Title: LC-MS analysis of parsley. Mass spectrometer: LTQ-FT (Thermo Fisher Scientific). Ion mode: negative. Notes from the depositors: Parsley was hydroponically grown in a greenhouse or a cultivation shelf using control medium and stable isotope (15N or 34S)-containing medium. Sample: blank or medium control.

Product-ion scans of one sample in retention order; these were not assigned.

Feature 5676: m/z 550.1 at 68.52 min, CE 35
166.8, 43; 201.9, 155; 220.0, 711;
234.0, 71; 368.9, 30; 419.6, 34;
452.9, 30; 454.3, 999; 486.9, 49;
512.2, 61; 514.4, 470; 532.4, 64;
534.8, 31; 541.6, 38

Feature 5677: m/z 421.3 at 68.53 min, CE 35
185.1, 89; 241.5, 50; 247.1, 56;
269.2, 48; 271.2, 70; 275.3, 87;
289.7, 44; 319.3, 46; 325.4, 378;
333.5, 92; 339.3, 481; 341.5, 57;
343.4, 93; 347.0, 41; 348.9, 34;
357.4, 999; 375.0, 858; 375.9, 197;
377.3, 65; 383.1, 58; 385.3, 193;
386.3, 238; 402.6, 100; 403.4, 117;
415.6, 56; 417.5, 36

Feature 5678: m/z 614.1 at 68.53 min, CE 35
227.1, 90; 480.3, 62; 484.3, 169;
485.7, 66; 492.4, 46; 514.1, 120;
546.4, 106; 547.1, 132; 550.7, 101;
553.3, 58; 567.9, 119; 568.6, 170;
569.5, 482; 578.5, 330; 591.0, 66;
595.7, 999; 596.6, 127; 597.6, 226

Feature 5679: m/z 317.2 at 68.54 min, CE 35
299.4, 999; 301.3, 37

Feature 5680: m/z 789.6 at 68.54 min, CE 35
458.4, 300; 459.4, 288; 489.8, 40;
659.0, 94; 689.0, 187; 704.2, 276;
715.0, 62; 725.3, 65; 733.7, 155;
743.8, 680; 753.5, 546; 769.2, 88;
770.7, 999; 771.4, 125

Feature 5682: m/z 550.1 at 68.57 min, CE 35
201.8, 97; 219.9, 562; 454.2, 999;
503.8, 57; 505.3, 39; 506.7, 53;
514.3, 449; 532.2, 58

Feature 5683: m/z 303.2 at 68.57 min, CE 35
285.3, 999; 287.3, 31

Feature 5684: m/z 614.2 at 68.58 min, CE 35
221.5, 80; 237.0, 196; 284.1, 253;
319.9, 240; 326.4, 123; 356.1, 131;
357.3, 99; 414.1, 86; 497.0, 373;
519.6, 319; 540.3, 288; 542.6, 105;
546.0, 360; 547.8, 147; 567.7, 999;
568.4, 325; 570.0, 246; 577.3, 492;
578.3, 123; 586.9, 372; 595.0, 435;
595.7, 688; 596.5, 587; 605.1, 246

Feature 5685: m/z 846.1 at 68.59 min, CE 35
486.2, 146; 496.3, 569; 498.3, 381;
514.4, 600; 515.3, 999; 580.5, 419;
736.1, 363; 747.9, 85; 749.8, 193;
778.2, 888; 780.8, 361; 799.3, 779;
800.5, 322; 802.3, 175; 815.2, 255

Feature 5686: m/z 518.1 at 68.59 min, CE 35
357.0, 35; 412.4, 31; 425.4, 51;
444.2, 61; 446.2, 127; 471.3, 44;
472.3, 65; 482.1, 999; 499.4, 109;
500.3, 65; 501.1, 32

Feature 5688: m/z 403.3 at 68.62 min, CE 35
247.2, 36; 339.4, 396; 357.1, 999;
359.3, 60; 385.1, 140

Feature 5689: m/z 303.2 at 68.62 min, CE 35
285.2, 999

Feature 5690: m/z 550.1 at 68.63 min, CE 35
167.8, 57; 168.8, 88; 203.9, 247;
219.8, 128; 221.8, 769; 241.2, 34;
250.4, 35; 371.0, 30; 455.7, 126;
456.3, 999; 484.2, 37; 505.9, 70;
514.1, 235; 516.3, 217; 534.1, 51;
534.9, 72; 543.5, 101

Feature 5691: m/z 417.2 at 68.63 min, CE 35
168.0, 31; 169.0, 88; 195.0, 117;
214.8, 34; 255.1, 104; 257.5, 99;
275.1, 63; 289.5, 31; 308.9, 52;
321.0, 70; 323.2, 80; 325.3, 35;
326.8, 62; 335.5, 160; 347.1, 46;
349.1, 54; 353.3, 999; 354.2, 38;
355.4, 89; 371.2, 839; 373.2, 214;
374.5, 138; 379.1, 90; 380.2, 104;
381.1, 120; 393.7, 32; 398.6, 143;
399.2, 159; 401.4, 68

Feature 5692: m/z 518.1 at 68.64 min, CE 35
219.9, 58; 270.8, 33; 412.4, 64;
431.4, 56; 446.2, 215; 454.1, 35;
455.4, 129; 470.5, 34; 472.4, 58;
474.2, 49; 479.0, 31; 480.3, 205;
482.2, 999; 499.4, 76; 500.4, 94;
501.1, 38

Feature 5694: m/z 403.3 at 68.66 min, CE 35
235.8, 31; 289.2, 46; 307.1, 73;
317.1, 41; 321.3, 70; 334.8, 30;
336.0, 40; 339.3, 736; 357.2, 999;
359.2, 99; 367.3, 117; 385.3, 202

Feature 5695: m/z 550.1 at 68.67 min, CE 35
168.9, 30; 201.9, 39; 203.9, 118;
221.9, 538; 454.6, 31; 456.3, 999;
460.4, 45; 506.1, 41; 507.8, 43;
514.3, 232; 516.1, 106; 533.9, 73

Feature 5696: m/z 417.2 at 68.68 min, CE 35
143.0, 36; 184.8, 37; 217.3, 31;
218.4, 56; 283.3, 37; 323.9, 43;
332.5, 83; 335.3, 132; 341.3, 61;
345.1, 81; 353.4, 999; 371.1, 766;
373.1, 189; 379.1, 61; 381.3, 165;
399.0, 142; 399.6, 43; 401.8, 50;
411.3, 57

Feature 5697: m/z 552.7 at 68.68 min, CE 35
201.9, 34; 204.0, 123; 219.9, 44;
221.9, 775; 454.2, 172; 454.9, 57;
456.3, 999; 457.4, 88; 498.2, 31;
509.7, 120; 514.4, 335; 515.6, 109;
516.4, 165; 525.4, 39; 534.0, 204;
535.3, 128

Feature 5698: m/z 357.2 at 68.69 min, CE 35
165.0, 37; 185.1, 32; 215.2, 37;
227.2, 39; 229.1, 56; 255.2, 34;
257.1, 108; 271.1, 75; 285.4, 83;
311.2, 187; 312.3, 74; 313.6, 69;
315.5, 57; 323.3, 221; 339.3, 999;
341.3, 161

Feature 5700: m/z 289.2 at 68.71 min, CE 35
271.2, 999

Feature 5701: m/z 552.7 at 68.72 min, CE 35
201.7, 53; 203.8, 122; 220.9, 49;
221.8, 660; 303.1, 39; 380.1, 43;
420.3, 30; 448.3, 63; 456.2, 999;
484.9, 31; 492.9, 30; 509.1, 84;
514.3, 228; 515.1, 115; 516.3, 289;
534.3, 70; 544.1, 52

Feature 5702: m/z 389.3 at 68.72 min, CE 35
173.2, 61; 177.2, 57; 185.1, 61;
205.1, 45; 247.2, 54; 259.0, 51;
275.4, 45; 281.1, 38; 289.1, 53;
293.0, 31; 299.3, 45; 303.5, 50;
305.0, 98; 325.4, 105; 327.3, 32;
343.2, 289; 345.1, 93; 353.4, 118;
369.4, 63; 371.3, 999; 372.4, 126;
373.3, 100

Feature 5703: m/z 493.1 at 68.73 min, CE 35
446.6, 60; 454.1, 361; 455.3, 234;
456.3, 999; 457.3, 400; 475.3, 43

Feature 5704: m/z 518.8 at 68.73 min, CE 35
201.0, 32; 235.1, 38; 260.0, 32;
446.0, 104; 451.0, 45; 456.2, 499;
462.2, 34; 472.1, 76; 473.3, 86;
474.9, 81; 480.3, 55; 482.3, 999;
483.2, 251; 500.2, 205; 501.3, 121;
503.1, 48; 503.8, 95

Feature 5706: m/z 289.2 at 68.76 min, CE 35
271.2, 999

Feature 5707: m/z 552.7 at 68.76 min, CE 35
169.0, 47; 201.9, 77; 203.7, 315;
220.2, 47; 221.3, 126; 221.9, 608;
450.3, 95; 454.5, 43; 456.2, 999;
457.4, 202; 506.5, 208; 509.6, 41;
514.1, 84; 516.2, 546; 517.0, 104;
534.1, 173; 538.4, 56; 549.0, 60

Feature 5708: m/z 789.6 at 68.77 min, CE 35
456.8, 590; 458.5, 999; 459.3, 273;
515.3, 407; 518.2, 56; 543.2, 92;
681.0, 429; 693.7, 655; 698.1, 187;
701.3, 182; 705.6, 180; 743.1, 566;
743.9, 367; 751.6, 562; 753.8, 432;
759.9, 332; 767.4, 410; 768.7, 111;
771.5, 758; 787.2, 256

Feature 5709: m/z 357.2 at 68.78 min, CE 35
245.1, 31; 271.3, 71; 273.1, 43;
285.3, 30; 295.1, 78; 299.5, 49;
311.1, 173; 313.1, 95; 321.6, 32;
323.4, 138; 339.2, 999; 341.4, 134

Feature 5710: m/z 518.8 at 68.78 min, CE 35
178.0, 45; 327.8, 34; 423.3, 94;
444.5, 54; 446.1, 142; 447.3, 90;
455.2, 189; 456.2, 310; 457.3, 60;
472.1, 124; 473.4, 96; 475.2, 117;
481.2, 70; 482.2, 999; 483.3, 271;
487.3, 32; 496.0, 32; 500.3, 125;
501.6, 73

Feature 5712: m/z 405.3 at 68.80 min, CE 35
341.4, 292; 359.3, 999; 369.1, 42;
386.9, 58

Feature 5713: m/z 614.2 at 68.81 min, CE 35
207.0, 70; 284.0, 224; 344.8, 535;
440.2, 140; 477.5, 182; 508.6, 280;
517.4, 527; 518.1, 91; 546.9, 98;
552.8, 175; 562.6, 273; 568.3, 398;
569.2, 999; 577.5, 481; 578.3, 151;
585.0, 126; 594.7, 739; 595.7, 390;
596.5, 411; 597.3, 459

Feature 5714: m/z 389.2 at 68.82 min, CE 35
171.2, 49; 185.2, 44; 190.9, 43;
219.2, 57; 233.1, 137; 247.3, 143;
257.3, 33; 275.3, 56; 283.3, 63;
289.2, 121; 293.0, 90; 294.1, 51;
301.3, 67; 303.3, 62; 304.9, 56;
309.3, 45; 311.3, 105; 317.3, 34;
321.1, 31; 325.3, 200; 327.2, 43;
329.4, 71; 343.2, 394; 345.6, 65;
351.4, 32; 353.2, 53; 357.2, 59;
361.1, 40; 371.3, 999; 372.0, 74;
372.7, 149; 373.3, 88; 380.5, 39

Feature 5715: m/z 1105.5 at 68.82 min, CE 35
874.3, 265; 902.6, 458; 1001.1, 569;
1023.0, 232; 1086.1, 999

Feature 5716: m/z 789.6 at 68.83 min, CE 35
276.2, 231; 402.9, 123; 458.4, 144;
459.2, 66; 523.1, 149; 720.0, 66;
743.1, 395; 751.5, 270; 753.0, 415;
754.0, 265; 771.4, 999; 772.2, 110;
774.4, 346; 789.8, 183

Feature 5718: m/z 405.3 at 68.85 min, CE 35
341.4, 223; 359.2, 999; 387.2, 48

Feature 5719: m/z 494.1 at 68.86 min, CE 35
343.1, 58; 431.3, 60; 447.6, 94;
448.4, 84; 455.2, 213; 456.3, 999;
457.3, 497; 458.3, 562; 459.3, 50;
475.8, 150; 476.7, 32

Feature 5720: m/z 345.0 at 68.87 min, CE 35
270.9, 45; 281.0, 739; 283.1, 79;
301.0, 169; 309.4, 141; 327.3, 999;
329.2, 59

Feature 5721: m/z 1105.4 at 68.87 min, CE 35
1086.2, 999; 1086.9, 925

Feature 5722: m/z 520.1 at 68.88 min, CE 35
244.0, 78; 272.2, 41; 294.1, 139;
305.0, 53; 336.2, 59; 373.5, 43;
391.1, 218; 401.4, 35; 425.2, 67;
428.1, 31; 446.2, 192; 456.3, 169;
457.3, 39; 460.8, 61; 472.6, 104;
473.5, 91; 474.5, 572; 476.8, 45;
482.3, 699; 484.1, 999; 500.0, 78;
501.8, 463; 502.5, 117; 511.0, 95;
520.1, 32
